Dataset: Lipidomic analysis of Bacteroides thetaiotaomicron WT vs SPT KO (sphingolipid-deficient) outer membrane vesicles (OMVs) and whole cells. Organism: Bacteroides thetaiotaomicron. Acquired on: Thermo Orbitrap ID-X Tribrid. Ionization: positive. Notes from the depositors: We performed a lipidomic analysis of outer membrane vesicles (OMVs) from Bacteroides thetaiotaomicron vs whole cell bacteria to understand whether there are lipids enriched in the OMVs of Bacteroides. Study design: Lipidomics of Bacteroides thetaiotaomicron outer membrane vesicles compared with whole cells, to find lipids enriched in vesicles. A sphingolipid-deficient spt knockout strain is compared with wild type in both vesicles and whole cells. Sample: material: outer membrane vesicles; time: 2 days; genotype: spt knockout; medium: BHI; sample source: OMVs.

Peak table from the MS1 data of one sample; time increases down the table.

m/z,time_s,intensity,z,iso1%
846.353,463,1.5e5,1,35
677.416,463,1.4e5,2,81
521.258,463,1.3e5,1,28
824.398,463,1.2e5,1,52
684.411,463,1.2e5,2,66
886.368,463,1.1e5,-,-
872.352,463,1.0e5,1,44
914.341,463,1.0e5,1,30
737.403,463,9.6e4,1,31
356.681,463,9.5e4,2,37
379.249,463,8.9e4,-,-
1006.133,463,8.8e4,1,62
1040.127,463,7.9e4,2,90
749.402,463,7.5e4,-,-
908.324,463,7.3e4,1,51
1309.860,463,7.3e4,-,-
922.339,463,6.8e4,1,45
995.143,463,6.7e4,2,86
973.160,463,6.4e4,2,90
928.356,463,6.1e4,-,-
1315.876,463,6.1e4,1,75
379.683,463,5.9e4,-,-
1074.623,463,5.7e4,-,-
889.344,463,5.4e4,-,-
990.327,463,5.3e4,-,-
888.342,463,5.2e4,-,-
778.366,463,1.3e5,-,-
759.385,463,1.1e5,1,45
467.410,463,1.0e5,1,36
711.409,463,6.9e4,2,100
821.356,463,6.1e4,-,-
698.476,463,5.5e4,-,-
827.373,463,5.3e4,-,-
768.922,464,5.8e4,-,-
607.491,464,5.8e4,-,-
502.447,465,7.2e4,-,-
728.955,465,6.7e4,2,84
965.423,465,8.8e4,1,47
957.424,465,8.6e4,1,43
971.440,465,5.6e4,1,46
665.441,466,2.9e5,1,34
644.521,466,2.8e5,1,29
951.407,466,1.4e5,1,42
802.476,466,6.3e4,2,49
993.395,466,5.8e4,1,54
906.427,466,5.2e4,-,-
889.437,466,2.7e5,1,44
827.466,466,2.3e5,1,46
609.484,466,2.0e5,1,42
671.458,466,1.1e5,1,29
903.452,466,1.1e5,1,43
563.465,466,7.0e4,1,41
809.415,466,4.8e4,1,48
583.470,466,3.1e5,1,40
390.371,467,6.9e4,-,-
368.389,467,2.0e5,1,23
662.501,467,1.7e5,1,35
684.483,467,6.5e4,1,51
778.538,467,6.1e4,1,46
795.400,468,5.7e4,1,52
733.429,468,1.3e5,-,-
698.499,469,3.0e5,1,48
708.481,469,2.6e5,1,37
597.484,470,7.1e4,1,42
456.883,471,5.9e4,-,-
460.868,472,6.4e4,-,-
442.868,473,1.0e5,-,-
360.865,473,6.1e4,-,-
488.900,474,6.0e4,-,-
562.444,474,5.4e4,-,-
495.489,474,1.1e5,1,34
428.852,474,7.8e4,-,-
484.856,474,6.0e4,-,-
530.837,474,5.2e4,-,-
298.894,475,5.9e4,-,-
581.421,475,5.6e4,-,-
662.476,476,2.1e5,1,38
449.342,476,3.1e5,1,32
503.350,476,1.2e5,1,34
533.294,477,6.9e4,1,39
900.384,478,1.1e5,-,-
874.384,478,8.4e4,-,-
994.183,478,6.3e4,2,150
841.388,478,5.6e4,-,-
653.318,478,5.2e4,-,-
824.398,478,2.6e5,1,40
635.362,478,1.1e5,1,45
363.688,478,9.3e4,2,42
725.425,478,8.7e4,2,81
922.339,478,8.3e4,1,34
1343.907,478,7.8e4,1,78
779.418,478,5.4e4,-,-
818.381,479,3.2e5,1,39
770.426,479,2.3e5,1,45
709.417,479,2.2e5,2,88
838.413,479,1.5e5,1,44
860.369,479,1.4e5,1,39
698.426,479,1.4e5,2,93
1016.166,479,9.7e4,2,93
1027.157,479,9.0e4,2,96
